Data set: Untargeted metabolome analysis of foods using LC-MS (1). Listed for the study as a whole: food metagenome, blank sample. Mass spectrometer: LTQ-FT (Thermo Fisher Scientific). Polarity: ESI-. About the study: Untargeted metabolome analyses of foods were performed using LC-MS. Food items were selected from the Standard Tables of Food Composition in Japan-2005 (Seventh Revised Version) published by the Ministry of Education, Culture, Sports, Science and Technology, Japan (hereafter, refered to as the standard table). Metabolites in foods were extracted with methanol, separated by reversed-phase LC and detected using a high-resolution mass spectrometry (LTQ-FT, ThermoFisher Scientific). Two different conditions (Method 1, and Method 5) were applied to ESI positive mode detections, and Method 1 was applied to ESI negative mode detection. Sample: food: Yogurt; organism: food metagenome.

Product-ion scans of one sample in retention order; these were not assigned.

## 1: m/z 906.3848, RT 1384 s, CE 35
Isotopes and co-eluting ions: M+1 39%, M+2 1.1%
613.3740 = 4%
662.4670 = 5%
742.5239 = 12%
759.4069 = 15%
760.3824 = 4%
777.4810 = 10%
806.3247 = 7%
824.5048 = 13%
842.5389 = 10%
861.4901 = 14%
862.5433 = 14%
870.2923 = 28%
871.5856 = 9%
888.4712 = 100%

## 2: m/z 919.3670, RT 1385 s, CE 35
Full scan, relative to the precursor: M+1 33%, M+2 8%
516.5368 = 4%
534.3535 = 26%
597.5023 = 3%
645.5527 = 4%
663.5132 = 22%
704.2574 = 3%
773.0303 = 3%
803.3102 = 8%
804.6140 = 9%
821.5526 = 100%
877.4760 = 11%
884.4205 = 4%
901.4650 = 11%
902.4883 = 3%

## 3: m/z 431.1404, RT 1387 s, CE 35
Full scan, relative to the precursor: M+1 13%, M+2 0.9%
142.9708 = 4%
160.9873 = 100%
178.9659 = 32%
263.1496 = 4%
281.0006 = 5%
285.2203 = 4%
311.1036 = 3%
315.2930 = 13%
341.0515 = 40%
347.1069 = 3%
382.2428 = 6%
400.2845 = 23%
401.2947 = 6%
412.3015 = 7%

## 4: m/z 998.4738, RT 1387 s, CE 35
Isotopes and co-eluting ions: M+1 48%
297.2924 = 2%
506.4503 = 3%
523.4086 = 4%
616.3739 = 11%
634.4126 = 78%
762.4694 = 6%
852.6050 = 6%
950.4919 = 3%
962.5668 = 3%
968.5054 = 2%
980.4323 = 100%

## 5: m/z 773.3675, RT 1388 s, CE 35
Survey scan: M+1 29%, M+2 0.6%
355.3041 = 2%
557.3636 = 3%
667.5299 = 3%
685.4208 = 8%
699.3713 = 2%
711.4936 = 15%
729.4020 = 100%
755.4510 = 15%

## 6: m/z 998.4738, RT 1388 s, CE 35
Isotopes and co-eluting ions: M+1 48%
506.3871 = 3%
523.3279 = 4%
524.4136 = 5%
577.4056 = 3%
616.3177 = 11%
617.4492 = 7%
634.3958 = 83%
635.3930 = 61%
762.5474 = 4%
763.5385 = 4%
852.5977 = 3%
853.5197 = 6%
980.4718 = 64%
981.4934 = 100%

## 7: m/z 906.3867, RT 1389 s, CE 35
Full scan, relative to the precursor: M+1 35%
613.3494 = 6%
741.6578 = 5%
742.4213 = 9%
759.3685 = 11%
760.2311 = 7%
777.5333 = 6%
824.3995 = 13%
827.5574 = 5%
842.5731 = 15%
860.3404 = 3%
861.5536 = 13%
862.4775 = 5%
870.4233 = 18%
888.4742 = 100%

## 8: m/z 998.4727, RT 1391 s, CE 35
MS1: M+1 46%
506.4009 = 3%
523.3431 = 4%
577.4845 = 3%
616.4531 = 11%
634.3783 = 100%
762.5085 = 9%
808.4342 = 2%
852.5183 = 7%
950.5791 = 4%
962.5127 = 3%
968.6064 = 6%
980.4260 = 100%

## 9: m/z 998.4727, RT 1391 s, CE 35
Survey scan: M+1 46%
523.3352 = 6%
616.3629 = 11%
617.4445 = 9%
634.4009 = 81%
635.3967 = 66%
762.5743 = 6%
763.6831 = 8%
853.4426 = 6%
951.2159 = 5%
963.5352 = 5%
968.5164 = 7%
969.5916 = 5%
980.4976 = 56%
981.5186 = 100%

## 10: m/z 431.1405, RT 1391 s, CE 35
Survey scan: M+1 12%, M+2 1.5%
142.9145 = 2%
160.9327 = 100%
179.0199 = 21%
262.7457 = 7%
269.2018 = 2%
280.9458 = 6%
285.2982 = 2%
315.2836 = 9%
322.8210 = 3%
340.9053 = 29%
387.0987 = 3%
400.3533 = 11%
412.1626 = 5%

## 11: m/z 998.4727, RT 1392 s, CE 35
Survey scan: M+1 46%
297.1119 = 3%
506.3209 = 3%
523.4031 = 5%
616.4059 = 9%
617.3925 = 7%
634.4095 = 50%
635.4131 = 58%
636.4022 = 33%
763.4180 = 5%
764.5156 = 4%
853.4879 = 4%
970.5847 = 5%
981.3882 = 70%
982.5051 = 100%

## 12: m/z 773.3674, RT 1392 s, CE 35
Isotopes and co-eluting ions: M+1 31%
354.2874 = 2%
355.3102 = 5%
484.3164 = 5%
559.4075 = 2%
672.4364 = 4%
685.3948 = 5%
699.4432 = 2%
711.4196 = 11%
712.5488 = 5%
729.4394 = 100%
730.5473 = 70%
743.3860 = 2%
755.4372 = 15%
756.4875 = 8%

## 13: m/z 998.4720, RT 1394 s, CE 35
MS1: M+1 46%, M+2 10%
297.2470 = 2%
488.3079 = 2%
506.4598 = 3%
523.4609 = 5%
577.4041 = 3%
616.4405 = 11%
634.4006 = 91%
762.4445 = 7%
852.4604 = 5%
950.5491 = 3%
968.6711 = 5%
980.4303 = 100%

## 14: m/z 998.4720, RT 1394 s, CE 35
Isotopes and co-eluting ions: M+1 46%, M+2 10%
506.2791 = 4%
523.4010 = 4%
577.3962 = 4%
616.3871 = 14%
617.4996 = 7%
634.4135 = 100%
635.4308 = 50%
762.4780 = 6%
763.4933 = 5%
852.4778 = 6%
853.4969 = 4%
969.6055 = 5%
980.5192 = 97%
981.4895 = 80%

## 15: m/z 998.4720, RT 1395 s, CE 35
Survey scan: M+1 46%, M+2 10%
523.5648 = 4%
616.2935 = 8%
617.4602 = 7%
634.4080 = 48%
635.3832 = 59%
636.4287 = 21%
763.5060 = 5%
853.3818 = 4%
854.4064 = 3%
951.5428 = 4%
969.5580 = 6%
970.7415 = 4%
981.4761 = 100%
982.4890 = 71%

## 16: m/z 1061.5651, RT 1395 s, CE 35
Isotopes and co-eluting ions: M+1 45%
603.5944 = 3%
633.5228 = 4%
733.4888 = 4%
779.6505 = 4%
813.6841 = 5%
815.4988 = 3%
843.6649 = 16%
967.6152 = 19%
972.6395 = 6%
979.5664 = 7%
997.6023 = 100%
1031.6700 = 54%
1043.5438 = 14%
1046.6521 = 4%

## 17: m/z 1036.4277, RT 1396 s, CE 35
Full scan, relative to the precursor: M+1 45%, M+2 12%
669.3771 = 3%
672.3519 = 100%
800.2404 = 4%
1006.4988 = 15%
1018.3201 = 7%

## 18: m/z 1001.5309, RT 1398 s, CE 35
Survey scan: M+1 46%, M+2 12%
354.3198 = 15%
451.3177 = 9%
635.4935 = 13%
636.4205 = 10%
654.4577 = 34%
798.4865 = 100%
852.5181 = 10%
896.6772 = 16%
914.5848 = 12%
939.6466 = 16%
971.4967 = 24%
982.6079 = 28%
983.5288 = 80%
984.6249 = 34%

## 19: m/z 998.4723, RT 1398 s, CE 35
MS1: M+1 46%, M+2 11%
523.4723 = 5%
616.2439 = 9%
617.4348 = 9%
618.4631 = 5%
634.4269 = 73%
635.3890 = 82%
636.3912 = 41%
763.4250 = 8%
764.3589 = 6%
853.6010 = 5%
854.6799 = 6%
970.6055 = 6%
981.4313 = 100%
982.5619 = 97%

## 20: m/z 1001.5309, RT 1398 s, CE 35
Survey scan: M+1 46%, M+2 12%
354.2386 = 22%
654.4116 = 30%
655.4478 = 22%
798.4596 = 61%
799.5557 = 100%
853.5619 = 16%
896.5068 = 12%
915.5667 = 19%
940.6217 = 19%
966.5222 = 13%
972.6077 = 26%
983.6418 = 54%
984.5374 = 96%
985.5878 = 35%

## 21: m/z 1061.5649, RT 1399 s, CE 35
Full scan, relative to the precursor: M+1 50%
603.4553 = 5%
624.3962 = 3%
633.4375 = 3%
779.5930 = 4%
813.5061 = 4%
843.6083 = 17%
908.5361 = 4%
967.6202 = 21%
972.5227 = 4%
979.6473 = 9%
997.6522 = 100%
1031.6450 = 46%
1043.5903 = 13%
1046.4502 = 3%

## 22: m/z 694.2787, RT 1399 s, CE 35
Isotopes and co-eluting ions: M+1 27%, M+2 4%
288.2241 = 100%
657.6027 = 2%
675.4171 = 22%
676.4512 = 6%

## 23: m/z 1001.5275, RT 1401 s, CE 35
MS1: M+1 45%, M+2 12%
354.2664 = 15%
634.4747 = 7%
635.6478 = 8%
654.4454 = 39%
687.4534 = 10%
798.4609 = 100%
852.6073 = 9%
896.5385 = 13%
914.5424 = 16%
939.5599 = 15%
971.5463 = 20%
982.4564 = 16%
983.5566 = 80%
984.5958 = 31%

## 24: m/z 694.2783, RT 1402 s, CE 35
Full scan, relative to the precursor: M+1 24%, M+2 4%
288.2180 = 100%
675.3657 = 22%
676.5023 = 4%

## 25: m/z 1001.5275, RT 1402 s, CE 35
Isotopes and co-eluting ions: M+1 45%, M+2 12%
354.2555 = 21%
654.4955 = 44%
655.4450 = 20%
798.4863 = 100%
799.4034 = 69%
896.5046 = 15%
897.5275 = 18%
915.7163 = 13%
939.6021 = 12%
971.6013 = 16%
972.6454 = 16%
983.5603 = 66%
984.5690 = 89%
985.6135 = 34%

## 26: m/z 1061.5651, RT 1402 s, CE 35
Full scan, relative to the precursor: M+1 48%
603.4301 = 4%
633.4071 = 2%
779.5321 = 7%
785.5122 = 2%
813.4910 = 3%
843.5734 = 14%
908.5894 = 2%
967.6711 = 15%
972.4478 = 10%
979.7103 = 6%
997.6278 = 100%
1031.5234 = 43%
1043.5363 = 15%
1046.5265 = 4%

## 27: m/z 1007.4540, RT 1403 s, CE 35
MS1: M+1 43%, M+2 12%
601.4026 = 100%

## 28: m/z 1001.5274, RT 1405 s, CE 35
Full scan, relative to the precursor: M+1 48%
354.3519 = 18%
451.3960 = 8%
654.4606 = 41%
687.4980 = 13%
711.5005 = 6%
768.5425 = 7%
798.5333 = 100%
852.5928 = 12%
896.5642 = 17%
914.5144 = 15%
939.5942 = 16%
971.5519 = 19%
983.4690 = 88%
984.6440 = 35%

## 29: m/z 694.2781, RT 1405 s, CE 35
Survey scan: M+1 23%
288.1376 = 100%
674.7668 = 2%
675.4473 = 40%
676.5567 = 9%

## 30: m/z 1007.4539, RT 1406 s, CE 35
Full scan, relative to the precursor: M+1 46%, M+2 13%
584.1382 = 2%
601.3218 = 100%

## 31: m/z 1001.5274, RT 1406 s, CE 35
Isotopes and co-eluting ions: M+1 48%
354.3273 = 14%
451.3555 = 12%
654.4170 = 36%
655.4144 = 27%
798.4486 = 55%
799.4902 = 71%
896.5692 = 10%
915.5311 = 12%
966.4446 = 12%
971.7600 = 12%
972.5239 = 15%
983.5433 = 32%
984.5117 = 100%
985.5332 = 38%

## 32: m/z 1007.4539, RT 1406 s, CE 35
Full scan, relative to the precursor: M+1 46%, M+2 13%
512.3744 = 3%
584.4491 = 4%
601.3824 = 100%
602.3618 = 87%

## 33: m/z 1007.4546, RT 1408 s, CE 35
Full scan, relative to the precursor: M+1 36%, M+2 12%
584.2485 = 3%
601.4773 = 100%

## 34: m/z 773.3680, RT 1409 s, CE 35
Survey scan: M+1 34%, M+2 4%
384.2485 = 2%
557.2241 = 3%
667.3942 = 3%
672.4645 = 3%
685.4676 = 6%
699.4356 = 5%
711.4505 = 13%
729.4260 = 100%
730.3572 = 3%
754.5300 = 5%
755.5432 = 11%

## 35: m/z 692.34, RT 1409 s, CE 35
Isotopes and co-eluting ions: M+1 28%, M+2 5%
431.2570 = 9%
529.3785 = 3%
656.3683 = 4%
674.4491 = 100%

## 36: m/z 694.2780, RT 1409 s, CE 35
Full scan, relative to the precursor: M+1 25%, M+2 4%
288.1169 = 100%
289.2668 = 20%
432.2339 = 2%
658.2880 = 2%
676.4078 = 36%
677.4280 = 7%

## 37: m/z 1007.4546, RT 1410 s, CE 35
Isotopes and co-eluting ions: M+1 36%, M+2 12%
442.3691 = 2%
584.2466 = 3%
601.3741 = 78%
602.4424 = 100%
964.2483 = 2%

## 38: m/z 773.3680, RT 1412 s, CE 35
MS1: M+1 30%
354.2896 = 3%
557.2984 = 3%
672.4423 = 4%
685.3870 = 9%
699.4091 = 3%
711.3665 = 12%
729.3810 = 100%
730.5103 = 3%
742.5745 = 3%
743.4117 = 4%
754.5176 = 8%
755.5445 = 12%

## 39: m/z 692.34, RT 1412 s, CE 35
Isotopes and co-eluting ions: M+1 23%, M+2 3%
431.3372 = 9%
529.2884 = 2%
656.4302 = 5%
674.3917 = 100%

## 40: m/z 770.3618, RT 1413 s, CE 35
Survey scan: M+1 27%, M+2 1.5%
534.5162 = 3%
585.3907 = 2%
591.4475 = 8%
603.4296 = 4%
641.5206 = 5%
710.3361 = 6%
722.4337 = 14%
723.4308 = 2%
728.4821 = 20%
734.3522 = 5%
735.4318 = 12%
740.4676 = 22%
752.4172 = 100%
753.5324 = 16%

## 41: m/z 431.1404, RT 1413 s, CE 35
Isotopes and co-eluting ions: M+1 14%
143.0253 = 4%
160.9843 = 100%
178.9649 = 21%
262.9817 = 8%
280.7310 = 6%
322.7529 = 2%
340.9534 = 34%

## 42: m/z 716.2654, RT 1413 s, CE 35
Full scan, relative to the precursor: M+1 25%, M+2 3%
291.0731 = 2%
420.3448 = 18%
427.3416 = 3%
459.2286 = 23%
471.3199 = 46%
489.3436 = 12%
600.2913 = 3%
618.4003 = 100%

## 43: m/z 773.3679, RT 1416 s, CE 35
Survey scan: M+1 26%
384.3671 = 3%
557.3987 = 3%
685.3916 = 9%
699.3916 = 4%
711.4515 = 10%
729.3804 = 100%
754.3406 = 7%
755.4362 = 10%

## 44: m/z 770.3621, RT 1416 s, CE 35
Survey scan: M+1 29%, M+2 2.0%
534.4379 = 3%
573.3129 = 4%
585.4452 = 3%
591.4932 = 7%
603.4444 = 6%
641.4289 = 6%
710.6005 = 3%
722.4293 = 16%
728.3917 = 17%
734.3587 = 3%
735.4158 = 8%
740.4969 = 25%
752.4427 = 100%
753.4310 = 11%

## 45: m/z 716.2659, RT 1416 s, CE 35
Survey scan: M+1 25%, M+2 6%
420.3054 = 15%
427.2590 = 3%
459.3026 = 17%
471.2462 = 38%
489.4517 = 7%
588.1683 = 3%
600.0814 = 3%
618.4057 = 100%

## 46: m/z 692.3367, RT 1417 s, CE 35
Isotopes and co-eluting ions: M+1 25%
431.2318 = 12%
656.6102 = 4%
674.3601 = 100%

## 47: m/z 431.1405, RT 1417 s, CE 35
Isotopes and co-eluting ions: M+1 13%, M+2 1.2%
142.8616 = 7%
160.9672 = 100%
179.0237 = 37%
262.3132 = 2%
262.9554 = 3%
281.1777 = 3%
341.1260 = 40%
401.3611 = 2%
412.7207 = 3%
414.0938 = 3%

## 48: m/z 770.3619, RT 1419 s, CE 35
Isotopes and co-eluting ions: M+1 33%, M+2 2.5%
552.4133 = 3%
585.3906 = 4%
591.3527 = 7%
603.5030 = 5%
621.4009 = 3%
641.5069 = 7%
710.6184 = 2%
722.4388 = 17%
728.5431 = 13%
734.3907 = 5%
735.4254 = 12%
740.5460 = 22%
752.4583 = 100%
753.3905 = 10%

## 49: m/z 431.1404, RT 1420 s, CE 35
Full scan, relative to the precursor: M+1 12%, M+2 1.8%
143.0431 = 3%
161.0589 = 100%
178.9583 = 23%
280.9798 = 3%
341.0202 = 37%
347.0987 = 5%
385.2094 = 3%

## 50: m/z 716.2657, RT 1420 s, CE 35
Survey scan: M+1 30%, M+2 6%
291.2350 = 5%
343.1368 = 2%
420.2391 = 12%
445.3581 = 2%
459.2406 = 18%
471.2627 = 46%
489.3687 = 8%
618.4630 = 100%
697.6004 = 2%
706.3701 = 4%

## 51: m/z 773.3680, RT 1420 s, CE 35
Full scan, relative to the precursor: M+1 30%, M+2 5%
354.2556 = 4%
614.2593 = 2%
672.3975 = 4%
685.4189 = 11%
686.5423 = 6%
699.4531 = 3%
711.4285 = 9%
712.4796 = 4%
729.4673 = 100%
730.4265 = 51%
743.3920 = 2%
744.4560 = 2%
755.3874 = 14%
756.3964 = 6%

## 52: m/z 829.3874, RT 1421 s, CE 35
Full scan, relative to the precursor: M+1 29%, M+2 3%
356.3005 = 33%
454.2834 = 54%
471.2177 = 19%
472.3815 = 28%
502.4082 = 51%
613.3749 = 18%
622.3229 = 21%
630.3851 = 85%
670.3557 = 33%
714.3991 = 32%
785.4661 = 100%
794.3907 = 38%
811.4748 = 52%
812.5403 = 62%

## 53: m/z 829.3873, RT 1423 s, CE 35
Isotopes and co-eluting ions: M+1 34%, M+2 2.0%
356.4056 = 50%
454.3105 = 45%
471.3005 = 16%
502.3891 = 40%
601.2341 = 17%
613.4209 = 48%
622.3552 = 19%
630.4532 = 64%
670.5140 = 35%
714.2313 = 40%
785.5156 = 95%
794.3657 = 47%
811.3954 = 100%
812.4256 = 66%

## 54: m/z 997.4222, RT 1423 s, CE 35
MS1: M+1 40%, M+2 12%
499.3125 = 4%
544.4250 = 2%
656.3645 = 3%
673.4918 = 16%
688.4438 = 2%
715.4485 = 5%
757.5068 = 7%
799.4982 = 13%
817.4222 = 100%
979.3755 = 2%

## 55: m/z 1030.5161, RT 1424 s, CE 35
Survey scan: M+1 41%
554.4415 = 15%
686.3412 = 12%
745.4296 = 4%
811.4297 = 6%
841.4408 = 27%
853.4325 = 8%
871.6013 = 19%
883.5697 = 38%
901.5702 = 100%
982.5870 = 5%
988.6112 = 11%
1000.5217 = 52%
1012.5336 = 29%
1013.7185 = 8%

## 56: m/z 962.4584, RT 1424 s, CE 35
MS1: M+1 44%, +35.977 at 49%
539.3912 = 18%
636.3964 = 8%
654.4233 = 8%
666.3813 = 12%
684.3706 = 39%
702.4159 = 16%
830.4855 = 6%
847.4668 = 10%
914.4702 = 11%
918.6558 = 49%
927.6965 = 4%
932.6118 = 11%
944.4697 = 100%
945.4155 = 26%

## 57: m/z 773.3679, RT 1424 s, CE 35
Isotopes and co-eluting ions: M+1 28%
354.2842 = 4%
557.2342 = 5%
667.5670 = 3%
672.5505 = 4%
685.4510 = 10%
686.3605 = 5%
700.4259 = 3%
711.3661 = 16%
712.4731 = 6%
729.4040 = 100%
730.4543 = 50%
743.3194 = 3%
755.4881 = 10%
756.4237 = 5%

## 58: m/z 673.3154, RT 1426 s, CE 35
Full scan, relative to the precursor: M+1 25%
241.1182 = 6%
257.1951 = 3%
353.2780 = 4%
370.3118 = 4%
397.2559 = 20%
415.3214 = 7%
499.3982 = 19%
526.3477 = 6%
527.3245 = 11%
544.3792 = 53%
631.4462 = 14%
638.4072 = 14%
655.4528 = 33%
656.3981 = 100%

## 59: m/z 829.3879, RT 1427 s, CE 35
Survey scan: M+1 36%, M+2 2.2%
454.2706 = 28%
471.3537 = 32%
472.3649 = 41%
601.4048 = 22%
613.4800 = 49%
630.4323 = 65%
670.4798 = 48%
714.4574 = 19%
763.4047 = 25%
767.3564 = 22%
785.5178 = 85%
794.7156 = 22%
811.4988 = 100%
812.4565 = 57%

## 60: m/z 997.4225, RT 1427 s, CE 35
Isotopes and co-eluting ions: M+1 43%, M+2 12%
499.2756 = 3%
654.4112 = 3%
670.5198 = 2%
673.4001 = 16%
688.3082 = 5%
715.3956 = 6%
757.4612 = 8%
781.5420 = 2%
782.4489 = 2%
799.3683 = 14%
817.3937 = 100%
